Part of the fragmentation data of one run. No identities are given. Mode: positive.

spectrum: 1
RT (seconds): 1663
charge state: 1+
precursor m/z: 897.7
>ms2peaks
> 319.2(34)
> 321.2(16)
> 599.7(5)
> 613.3(23)
> 613.9(6)
> 615.6(31)
> 640.6(5)
> 641.5(100)
> 642.4(13)
> 897.8(6)

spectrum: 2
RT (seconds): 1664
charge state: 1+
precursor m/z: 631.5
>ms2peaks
> 319.2(78)
> 375.2(31)
> 571.3(21)
> 573.3(8)
> 585.3(9)
> 587.4(10)
> 603.4(8)
> 612.9(11)
> 613.4(16)
> 631.4(100)

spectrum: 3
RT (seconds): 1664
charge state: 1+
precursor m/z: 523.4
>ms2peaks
> 211.1(100)
> 212.1(16)
> 267.1(52)
> 313.3(26)
> 442.7(14)
> 443.4(17)
> 463.2(13)
> 465.2(14)
> 506.4(38)
> 507.3(24)

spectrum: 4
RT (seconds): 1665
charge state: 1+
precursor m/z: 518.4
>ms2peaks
> 245.1(52)
> 313.2(19)
> 401.0(21)
> 409.0(15)
> 436.0(18)
> 473.2(29)
> 483.3(100)
> 500.7(44)
> 501.3(13)
> 518.5(30)

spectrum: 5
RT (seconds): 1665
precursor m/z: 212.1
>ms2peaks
> 93.9(25)
> 118.9(22)
> 152.1(5)
> 170.1(100)
> 194.2(3)
> 195.2(24)
> 212.0(60)

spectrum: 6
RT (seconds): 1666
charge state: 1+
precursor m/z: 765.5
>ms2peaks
> 339.0(4)
> 489.3(100)
> 517.3(49)
> 585.2(6)
> 645.4(7)
> 697.0(4)
> 705.3(36)
> 729.5(3)
> 747.0(3)
> 765.4(14)

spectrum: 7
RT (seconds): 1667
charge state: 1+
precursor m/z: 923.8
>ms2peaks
> 319.3(37)
> 493.5(18)
> 574.3(30)
> 639.4(41)
> 640.6(82)
> 641.5(45)
> 642.6(100)
> 841.5(20)
> 843.7(18)
> 907.6(23)

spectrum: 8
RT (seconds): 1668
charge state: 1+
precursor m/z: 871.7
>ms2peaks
> 321.2(52)
> 534.2(8)
> 543.2(8)
> 594.2(25)
> 615.4(100)
> 616.4(8)
> 726.4(8)
> 790.8(8)
> 826.7(8)
> 872.0(20)

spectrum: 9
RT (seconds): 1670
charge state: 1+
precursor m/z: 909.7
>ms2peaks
> 613.5(5)
> 653.5(5)
> 772.5(2)
> 789.4(2)
> 841.3(2)
> 849.4(15)
> 851.4(2)
> 891.1(3)
> 891.8(2)
> 909.6(100)

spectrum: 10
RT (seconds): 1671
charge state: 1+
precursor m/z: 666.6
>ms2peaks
> 492.4(40)
> 509.1(22)
> 530.1(24)
> 530.9(31)
> 546.5(24)
> 606.4(100)
> 607.2(27)
> 639.3(29)
> 648.4(36)
> 666.6(26)

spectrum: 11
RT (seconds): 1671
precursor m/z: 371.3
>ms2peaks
> 111.0(14)
> 128.9(45)
> 146.9(49)
> 240.8(19)
> 259.1(100)
> 303.1(6)
> 329.2(16)
> 353.1(12)
> 355.0(18)
> 371.2(12)

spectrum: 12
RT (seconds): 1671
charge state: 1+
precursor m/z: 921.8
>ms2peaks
> 571.4(4)
> 621.5(2)
> 639.5(2)
> 693.7(2)
> 784.9(2)
> 801.4(2)
> 851.4(2)
> 853.0(2)
> 861.5(30)
> 921.6(100)

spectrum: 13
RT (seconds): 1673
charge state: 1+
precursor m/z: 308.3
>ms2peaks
> 128.1(19)
> 142.1(25)
> 156.1(22)
> 184.1(20)
> 196.1(18)
> 198.2(23)
> 212.1(24)
> 245.2(51)
> 263.1(19)
> 308.3(100)

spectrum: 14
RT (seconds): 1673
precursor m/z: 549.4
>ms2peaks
> 211.2(100)
> 266.9(99)
> 389.5(38)
> 424.1(23)
> 480.8(47)
> 489.3(94)
> 503.4(30)
> 530.3(27)
> 531.3(73)
> 549.5(78)

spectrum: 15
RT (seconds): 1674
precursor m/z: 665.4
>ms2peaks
> 213.0(9)
> 409.2(100)
> 477.4(31)
> 491.2(89)
> 505.3(49)
> 545.4(8)
> 604.2(10)
> 605.4(31)
> 647.4(10)
> 665.3(10)

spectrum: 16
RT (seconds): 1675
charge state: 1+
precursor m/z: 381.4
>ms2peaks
> 161.0(62)
> 203.2(74)
> 215.2(54)
> 245.1(73)
> 257.2(85)
> 297.3(79)
> 299.2(62)
> 311.4(100)
> 363.2(84)
> 381.4(77)

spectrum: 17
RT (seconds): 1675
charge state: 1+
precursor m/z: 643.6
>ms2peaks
> 291.1(17)
> 389.5(25)
> 508.3(32)
> 557.1(23)
> 562.2(18)
> 564.2(18)
> 600.3(18)
> 625.5(22)
> 626.3(100)
> 627.0(22)

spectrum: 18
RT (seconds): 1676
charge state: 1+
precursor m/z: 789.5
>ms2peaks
> 515.2(100)
> 789.4(14)

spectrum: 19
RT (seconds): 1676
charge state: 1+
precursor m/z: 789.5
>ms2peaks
> 515.3(100)
> 516.3(68)

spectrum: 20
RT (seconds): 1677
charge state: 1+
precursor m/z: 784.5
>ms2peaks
> 331.3(100)
> 605.5(74)
> 664.4(21)
> 724.6(43)
> 726.6(24)
> 748.2(20)
> 749.0(39)
> 749.6(19)
> 767.1(34)
> 784.3(65)

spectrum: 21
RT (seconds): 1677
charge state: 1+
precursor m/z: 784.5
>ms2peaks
> 336.4(37)
> 489.3(39)
> 503.2(41)
> 515.1(36)
> 529.4(47)
> 606.4(100)
> 717.1(49)
> 739.3(42)
> 750.3(38)
> 767.2(41)

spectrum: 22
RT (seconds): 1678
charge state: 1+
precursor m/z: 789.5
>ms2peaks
> 515.2(51)
> 516.3(100)
> 517.2(47)
> 731.5(6)
> 773.2(2)

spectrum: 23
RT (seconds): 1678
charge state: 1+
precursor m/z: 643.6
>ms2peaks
> 268.9(24)
> 335.5(69)
> 449.9(21)
> 561.8(59)
> 570.2(29)
> 574.8(33)
> 575.4(21)
> 625.2(73)
> 626.4(50)
> 643.5(100)

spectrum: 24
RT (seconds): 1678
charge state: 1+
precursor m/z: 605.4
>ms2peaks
> 257.2(11)
> 331.2(27)
> 349.2(11)
> 443.1(11)
> 477.3(12)
> 495.5(12)
> 513.5(59)
> 545.4(28)
> 577.4(15)
> 587.4(100)

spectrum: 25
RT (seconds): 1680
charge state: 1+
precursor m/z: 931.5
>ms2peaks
> 365.0(1)
> 491.4(2)
> 653.3(10)
> 655.5(1)
> 673.4(2)
> 674.4(2)
> 681.3(4)
> 769.8(1)
> 812.1(1)
> 931.5(100)

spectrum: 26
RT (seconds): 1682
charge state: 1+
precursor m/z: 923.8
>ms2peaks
> 319.3(26)
> 321.3(6)
> 639.5(56)
> 640.6(3)
> 641.5(100)
> 642.6(5)
> 667.6(6)
> 824.5(3)
> 832.6(3)
> 864.6(23)

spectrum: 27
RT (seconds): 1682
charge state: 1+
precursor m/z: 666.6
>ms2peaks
> 377.3(15)
> 480.7(17)
> 547.3(20)
> 555.3(19)
> 599.2(20)
> 607.4(100)
> 621.0(20)
> 622.4(17)
> 649.4(28)
> 650.4(28)

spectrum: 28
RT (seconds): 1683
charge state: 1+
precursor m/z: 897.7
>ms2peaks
> 319.3(23)
> 321.4(25)
> 599.5(7)
> 613.5(27)
> 614.5(6)
> 615.5(43)
> 640.5(6)
> 641.5(100)
> 642.4(8)
> 898.1(10)

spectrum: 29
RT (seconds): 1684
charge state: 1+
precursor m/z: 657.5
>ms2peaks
> 319.2(100)
> 375.3(67)
> 551.4(7)
> 555.4(10)
> 613.5(10)
> 621.5(9)
> 622.5(9)
> 639.4(19)
> 640.5(9)
> 657.5(55)

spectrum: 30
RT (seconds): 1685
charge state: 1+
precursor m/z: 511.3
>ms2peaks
> 333.1(84)
> 343.1(87)
> 365.1(64)
> 429.1(100)
> 451.2(47)
> 453.2(48)
> 483.5(45)
> 492.5(46)
> 493.4(68)
> 511.5(75)

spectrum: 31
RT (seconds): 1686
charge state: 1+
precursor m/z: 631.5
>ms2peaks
> 319.1(100)
> 375.2(35)
> 494.3(8)
> 503.0(8)
> 513.2(6)
> 571.5(8)
> 578.0(8)
> 592.1(5)
> 613.4(28)
> 631.5(90)

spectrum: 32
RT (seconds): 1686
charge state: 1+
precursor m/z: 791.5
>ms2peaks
> 489.3(100)
> 490.2(62)
> 543.3(32)
> 544.3(21)

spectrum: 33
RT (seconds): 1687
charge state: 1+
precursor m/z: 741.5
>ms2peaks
> 469.2(4)
> 470.3(8)
> 485.3(2)
> 489.2(100)
> 491.2(95)
> 493.3(48)
> 511.3(3)
> 512.2(11)
> 513.3(6)
> 697.7(2)

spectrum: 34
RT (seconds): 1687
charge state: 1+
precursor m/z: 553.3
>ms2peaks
> 303.0(15)
> 466.0(18)
> 470.2(14)
> 493.4(41)
> 510.0(19)
> 534.4(30)
> 535.2(100)
> 536.2(14)
> 553.0(44)
> 553.6(18)

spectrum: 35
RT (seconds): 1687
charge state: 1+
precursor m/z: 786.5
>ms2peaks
> 319.2(43)
> 491.2(47)
> 531.4(78)
> 590.5(44)
> 608.4(81)
> 613.5(55)
> 650.5(100)
> 667.5(46)
> 727.5(30)
> 769.6(29)

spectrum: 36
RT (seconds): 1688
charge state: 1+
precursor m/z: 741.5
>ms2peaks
> 489.2(100)
> 490.3(61)
> 491.3(39)
> 492.3(18)
> 493.3(31)
> 494.3(23)
> 511.2(3)
> 513.5(3)
> 724.5(2)

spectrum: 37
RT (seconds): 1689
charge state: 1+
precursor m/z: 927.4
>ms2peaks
> 475.2(22)
> 629.7(2)
> 641.9(4)
> 722.9(2)
> 723.6(2)
> 790.7(2)
> 806.7(2)
> 864.7(4)
> 866.3(3)
> 927.6(100)

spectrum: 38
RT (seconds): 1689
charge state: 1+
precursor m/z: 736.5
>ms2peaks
> 307.2(23)
> 309.2(50)
> 465.2(24)
> 539.4(41)
> 557.5(100)
> 599.9(21)
> 616.4(31)
> 667.6(14)
> 676.3(49)
> 736.4(33)

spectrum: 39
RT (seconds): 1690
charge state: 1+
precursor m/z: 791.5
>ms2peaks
> 489.2(52)
> 490.3(100)
> 491.2(49)
> 543.2(16)
> 544.3(42)
> 545.3(24)
> 673.4(5)
> 732.8(4)
> 733.4(11)

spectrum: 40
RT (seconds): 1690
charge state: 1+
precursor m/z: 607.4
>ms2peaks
> 285.3(22)
> 305.4(20)
> 497.5(23)
> 505.3(38)
> 515.3(44)
> 533.5(37)
> 547.2(36)
> 571.3(22)
> 589.4(100)
> 607.5(51)

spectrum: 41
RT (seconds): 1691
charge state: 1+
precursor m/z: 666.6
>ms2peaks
> 505.4(22)
> 514.9(13)
> 547.3(15)
> 548.7(12)
> 606.3(100)
> 607.2(87)
> 620.3(14)
> 648.6(34)
> 649.2(37)
> 666.7(12)

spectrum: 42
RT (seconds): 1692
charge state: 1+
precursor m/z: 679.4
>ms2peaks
> 423.2(78)
> 491.3(78)
> 505.3(100)
> 564.0(9)
> 618.5(6)
> 619.3(26)
> 620.2(5)
> 660.5(8)
> 661.5(15)
> 679.5(15)

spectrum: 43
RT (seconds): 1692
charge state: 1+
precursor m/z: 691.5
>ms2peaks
> 319.2(78)
> 339.2(56)
> 375.3(83)
> 395.3(89)
> 547.6(30)
> 548.5(40)
> 605.4(27)
> 631.6(46)
> 673.4(39)
> 691.4(100)

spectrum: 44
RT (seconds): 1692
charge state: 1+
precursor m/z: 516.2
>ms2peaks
> 417.3(22)
> 433.4(22)
> 434.1(28)
> 447.8(24)
> 453.4(35)
> 479.5(22)
> 497.6(100)
> 498.3(46)
> 507.2(75)
> 516.6(44)

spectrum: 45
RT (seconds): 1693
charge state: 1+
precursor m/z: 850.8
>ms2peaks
> 551.6(24)
> 577.5(100)
> 730.6(16)
> 789.5(13)
> 790.5(68)
> 792.6(48)
> 804.5(13)
> 813.0(7)
> 832.4(13)
> 833.2(9)

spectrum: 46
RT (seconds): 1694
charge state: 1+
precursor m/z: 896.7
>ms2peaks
> 319.3(6)
> 604.0(1)
> 613.5(12)
> 639.6(21)
> 759.8(1)
> 827.5(1)
> 896.7(100)

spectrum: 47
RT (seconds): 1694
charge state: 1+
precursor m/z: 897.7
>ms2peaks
> 320.2(17)
> 321.4(13)
> 600.6(10)
> 614.4(34)
> 615.6(14)
> 616.4(51)
> 617.5(9)
> 641.5(39)
> 642.4(100)
> 643.5(22)

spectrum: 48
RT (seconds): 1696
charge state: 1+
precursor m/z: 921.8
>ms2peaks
> 621.3(2)
> 625.8(1)
> 639.5(3)
> 650.7(2)
> 687.5(1)
> 801.6(2)
> 819.3(1)
> 861.5(16)
> 903.7(2)
> 921.6(100)

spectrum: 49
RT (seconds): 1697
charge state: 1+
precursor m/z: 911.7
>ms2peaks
> 613.8(3)
> 614.5(10)
> 615.6(5)
> 627.6(3)
> 628.5(3)
> 629.6(4)
> 654.5(4)
> 655.5(6)
> 893.1(6)
> 911.6(100)

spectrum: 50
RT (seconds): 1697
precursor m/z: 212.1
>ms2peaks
> 93.9(22)
> 118.9(27)
> 152.1(7)
> 170.0(100)
> 194.1(2)
> 195.1(29)
> 212.1(68)

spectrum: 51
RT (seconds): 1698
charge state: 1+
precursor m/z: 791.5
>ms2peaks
> 489.2(6)
> 515.2(15)
> 517.2(100)
> 791.4(25)

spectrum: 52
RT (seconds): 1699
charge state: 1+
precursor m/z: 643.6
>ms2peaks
> 335.3(33)
> 377.3(37)
> 379.3(53)
> 473.2(43)
> 474.4(35)
> 506.6(100)
> 583.2(39)
> 625.1(51)
> 625.6(60)
> 626.3(60)

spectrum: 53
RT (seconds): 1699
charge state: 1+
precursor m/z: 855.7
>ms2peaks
> 528.5(74)
> 546.4(79)
> 551.5(29)
> 573.5(42)
> 577.5(42)
> 599.6(100)
> 600.6(29)
> 720.3(22)
> 838.3(31)
> 855.7(25)

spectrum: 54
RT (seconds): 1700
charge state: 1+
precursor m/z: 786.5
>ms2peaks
> 333.3(21)
> 514.7(14)
> 515.4(15)
> 529.4(35)
> 607.5(100)
> 613.5(19)
> 650.6(14)
> 718.8(19)
> 769.0(16)
> 786.6(64)

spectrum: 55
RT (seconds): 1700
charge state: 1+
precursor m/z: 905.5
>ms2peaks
> 603.5(5)
> 605.5(6)
> 631.3(91)
> 677.3(11)
> 743.4(5)
> 845.4(2)
> 887.3(3)
> 905.6(100)

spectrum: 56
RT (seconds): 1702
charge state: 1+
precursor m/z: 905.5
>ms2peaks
> 469.3(5)
> 631.4(100)
> 632.4(19)
> 677.3(14)
> 743.5(4)

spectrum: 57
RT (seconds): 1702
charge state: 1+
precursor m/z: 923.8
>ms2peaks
> 319.3(23)
> 321.3(15)
> 625.5(6)
> 627.6(6)
> 639.4(54)
> 640.5(9)
> 641.4(100)
> 667.3(9)
> 864.5(8)
> 924.1(17)

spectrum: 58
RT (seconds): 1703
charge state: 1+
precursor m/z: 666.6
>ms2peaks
> 363.3(16)
> 520.5(18)
> 530.8(25)
> 541.0(21)
> 586.4(22)
> 599.5(35)
> 607.2(100)
> 609.4(22)
> 649.1(27)
> 650.7(24)

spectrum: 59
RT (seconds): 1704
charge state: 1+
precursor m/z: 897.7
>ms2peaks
> 319.1(36)
> 321.2(38)
> 599.6(13)
> 613.4(40)
> 614.3(16)
> 615.5(40)
> 616.5(9)
> 640.7(8)
> 641.5(100)
> 642.5(19)

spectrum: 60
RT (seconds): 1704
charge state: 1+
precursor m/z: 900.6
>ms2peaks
> 319.3(10)
> 320.4(5)
> 321.3(11)
> 616.4(6)
> 617.3(8)
> 643.4(22)
> 720.4(5)
> 733.2(6)
> 854.0(5)
> 900.6(100)

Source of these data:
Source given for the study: sea water
Instrument: TSQ Vantage (Thermo Scientific)
Method: reverse phase LC, TSQ Vantage SRM, ESI
Setting: coastal bay, surface water
Material: surface seawater
Data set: MetaboLights MTBLS293 - GNPS Metabolites from surface seawater collected in Narragansett Bay
Accession: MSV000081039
